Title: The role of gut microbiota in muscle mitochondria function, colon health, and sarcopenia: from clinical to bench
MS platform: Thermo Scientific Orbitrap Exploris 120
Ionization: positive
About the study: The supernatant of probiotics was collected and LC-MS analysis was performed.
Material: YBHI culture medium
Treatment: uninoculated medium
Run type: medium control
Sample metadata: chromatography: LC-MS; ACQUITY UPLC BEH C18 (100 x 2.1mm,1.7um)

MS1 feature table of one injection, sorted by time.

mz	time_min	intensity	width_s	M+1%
679.3	2.47	1.3e6	3	43
689.4	2.47	1.1e6	2	51
542.3	2.47	6.9e5	7	28
740.5	2.47	5.7e5	7	57
90.1	2.47	4.8e5	17	-
414.3	2.47	4.6e5	12	-
381.2	2.47	4.5e5	4	-
943.5	2.47	3.9e5	4	-
825.5	2.47	2.9e5	5	-
788.5	2.49	1.8e6	4	50
287.2	2.49	1.7e6	3	-
282.2	2.49	6.9e5	3	-
568.3	2.49	3.6e5	6	-
145.1	2.49	3.0e5	7	-
502.3	2.49	2.9e5	10	-
126.1	2.49	2.5e5	7	-
556.4	2.50	3.6e6	3	29
350.2	2.50	2.7e6	5	16
173.1	2.50	9.8e5	5	-
758.5	2.50	8.0e5	5	34
176.1	2.50	7.3e5	3	-
659.4	2.50	6.1e5	3	-
717.4	2.51	3.7e6	3	43
116.1	2.51	2.7e6	5	-
754.4	2.51	2.6e6	4	45
213.2	2.51	2.1e6	4	-
960.5	2.51	1.9e6	3	59
334.1	2.51	1.4e6	4	-
867.5	2.51	1.2e6	3	56
333.2	2.51	1.2e6	3	-
453.2	2.51	1.1e6	5	49
837.5	2.51	8.0e5	3	-
574.3	2.51	6.0e5	7	-
165.1	2.51	6.0e5	8	-
210.1	2.51	4.8e5	5	-
739.4	2.51	4.3e5	3	-
779.5	2.51	3.5e5	4	-
699.4	2.51	2.7e5	7	-
815.5	2.52	2.4e6	3	49
802.5	2.52	2.4e6	3	44
734.4	2.52	1.8e6	3	31
743.5	2.52	1.5e6	4	34
79.2	2.52	9.8e5	3	-
864.6	2.52	8.2e5	3	48
401.8	2.52	7.0e5	3	-
1033.6	2.52	5.4e5	3	57
983.5	2.52	4.6e5	6	-
833.5	2.52	4.1e5	6	-
79.3	2.52	2.9e5	4	-
423.2	2.53	3.2e6	4	21
511.3	2.53	2.9e6	4	32
85.5	2.53	2.8e6	3	-
246.2	2.53	2.6e6	3	-
609.3	2.53	2.2e6	3	35
1011.6	2.53	1.8e6	4	53
483.3	2.53	1.4e6	3	-
823.5	2.53	1.1e6	3	41
85.6	2.53	1.1e6	3	-
807.4	2.53	9.7e5	3	55
728.4	2.53	8.6e5	3	32
813.5	2.53	7.0e5	4	39
730.4	2.53	4.2e5	4	-
666.3	2.53	3.6e5	8	-
762.4	2.53	3.3e5	4	-
871.5	2.53	3.1e5	7	-
87.9	2.53	3.0e5	5	-
875.5	2.53	2.9e5	5	69
488.3	2.53	2.6e5	5	-
783.5	2.54	3.7e6	5	45
344.2	2.54	2.1e6	5	-
153.1	2.54	1.6e6	5	-
262.1	2.54	1.3e6	4	-
686.4	2.54	1.1e6	5	27
677.4	2.54	1.0e6	5	-
757.5	2.54	9.7e5	5	-
827.5	2.54	8.9e5	4	39
946.5	2.54	8.6e5	3	55
688.4	2.54	7.5e5	4	-
646.4	2.54	5.5e5	5	-
179.1	2.54	5.5e5	4	-
805.5	2.54	4.4e5	7	-
722.4	2.54	3.9e5	4	-
820.5	2.54	3.7e5	5	-
763.4	2.54	3.4e5	5	-
668.4	2.54	3.1e5	9	-
507.2	2.54	3.0e5	5	-
874.5	2.54	2.4e5	5	-
443.2	2.55	3.9e6	5	19
269.2	2.55	3.8e6	3	12
799.5	2.55	2.8e6	6	43
578.3	2.55	2.6e6	4	29
392.2	2.55	1.1e6	5	-
193.1	2.55	1.0e6	4	-
464.3	2.55	8.5e5	5	-
529.3	2.55	7.8e5	5	-
698.4	2.55	7.3e5	6	-
74.1	2.55	6.8e5	3	-
346.2	2.55	6.5e5	3	-
156.1	2.55	5.3e5	3	-
114.1	2.55	3.4e5	6	-
